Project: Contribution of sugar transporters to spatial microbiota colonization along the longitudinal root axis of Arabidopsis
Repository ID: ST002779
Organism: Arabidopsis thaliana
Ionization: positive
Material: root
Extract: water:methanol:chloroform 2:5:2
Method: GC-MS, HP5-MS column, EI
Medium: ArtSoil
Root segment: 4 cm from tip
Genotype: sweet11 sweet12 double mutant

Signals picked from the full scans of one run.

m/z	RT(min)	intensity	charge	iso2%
152.0	5.95	1.5e5	1	5
166.1	5.95	2.2e4	-	-
167.1	5.95	2.0e4	1	5
207.0	5.97	1.8e5	1	13
295.1	5.97	5.5e4	1	19
191.0	5.97	1.1e4	1	-
181.0	5.98	1.0e4	1	-
207.0	6.17	3.3e5	1	13
295.1	6.17	9.7e4	1	17
191.0	6.17	1.9e4	1	-
279.1	6.17	1.1e4	1	-
184.0	6.20	5.2e4	1	4
110.0	6.20	1.8e4	1	-
199.1	6.20	5.9e4	1	5
73.1	6.23	1.5e5	1	-
66.0	6.23	1.7e4	-	-
192.0	6.23	1.1e4	-	-
117.1	6.24	1.5e5	1	5
191.1	6.24	4.2e4	-	-
190.1	6.24	4.0e4	-	-
219.1	6.24	1.6e4	1	13
133.0	6.24	1.5e4	-	-
88.0	6.24	9.6e3	-	-
173.1	6.33	2.5e4	1	-
117.0	6.33	1.1e4	-	-
177.0	6.39	1.3e4	1	10
133.0	6.39	8.7e3	-	-
205.1	6.39	1.0e4	1	-
207.0	6.39	1.3e4	1	21
201.1	6.47	1.0e4	1	6
170.0	6.53	8.6e3	1	6
154.0	6.59	1.1e4	-	-
201.1	6.64	4.8e4	1	5
83.1	6.64	1.6e4	1	16
145.0	6.64	9.7e3	-	-
159.0	6.64	9.6e3	-	-
117.0	6.64	9.5e3	-	-
103.0	6.68	1.5e4	1	-
187.1	6.69	1.7e4	1	6
116.1	6.70	8.6e4	1	6
225.0	6.87	8.8e3	1	17
240.0	6.87	8.5e3	1	10
102.1	6.88	1.9e4	-	-
169.1	6.89	3.8e4	1	1
154.1	6.89	3.6e4	-	-
97.1	6.89	3.3e4	1	6
83.1	6.89	3.1e4	1	-
87.1	6.89	1.7e4	-	-
139.1	6.89	1.4e4	-	-
82.1	6.89	1.4e4	-	-
126.0	6.89	1.3e4	-	-
124.1	6.89	1.1e4	1	-
96.1	6.89	1.1e4	-	-
122.1	6.89	9.2e3	-	-
81.1	6.89	8.8e3	-	-
67.0	6.89	8.5e3	-	-
138.1	6.89	8.5e3	-	-
281.0	6.92	3.5e4	1	19
325.1	6.93	1.2e4	1	22
169.1	6.96	3.8e4	1	-
83.1	6.96	3.6e4	-	-
154.1	6.96	3.5e4	1	-
97.1	6.96	3.2e4	1	-
87.1	6.96	1.7e4	-	-
126.1	6.96	1.4e4	-	-
139.1	6.96	1.4e4	-	-
82.1	6.96	1.3e4	-	-
96.1	6.96	1.1e4	-	-
124.1	6.96	9.8e3	1	-
81.0	6.96	8.9e3	-	-
251.1	6.99	1.2e4	-	-
84.1	7.01	7.0e4	1	-
265.1	7.01	5.3e4	1	5
226.1	7.01	4.0e4	1	5
183.1	7.01	3.6e4	-	-
142.1	7.01	1.9e4	-	-
211.1	7.01	1.8e4	-	-
210.0	7.01	8.8e3	-	-
152.0	7.09	6.3e4	1	5
167.1	7.09	2.2e4	1	6
147.1	7.14	2.5e6	1	8
73.1	7.14	1.5e6	1	10
133.0	7.14	8.5e5	1	8
220.1	7.14	6.6e5	1	9
235.1	7.14	6.3e5	1	9
146.1	7.14	3.6e5	-	-
160.0	7.14	2.1e5	1	25
86.0	7.14	1.9e5	1	16
72.1	7.14	1.7e5	-	-
100.0	7.14	1.6e5	1	21
131.0	7.14	1.5e5	-	-
89.0	7.14	1.5e5	1	6
103.0	7.14	1.2e5	1	15
205.1	7.14	1.1e5	1	10
190.1	7.14	1.0e5	1	10
174.0	7.14	7.2e4	-	-
117.0	7.14	5.6e4	-	-
132.0	7.14	5.4e4	-	-
119.0	7.14	4.7e4	1	8
163.0	7.14	4.3e4	1	10
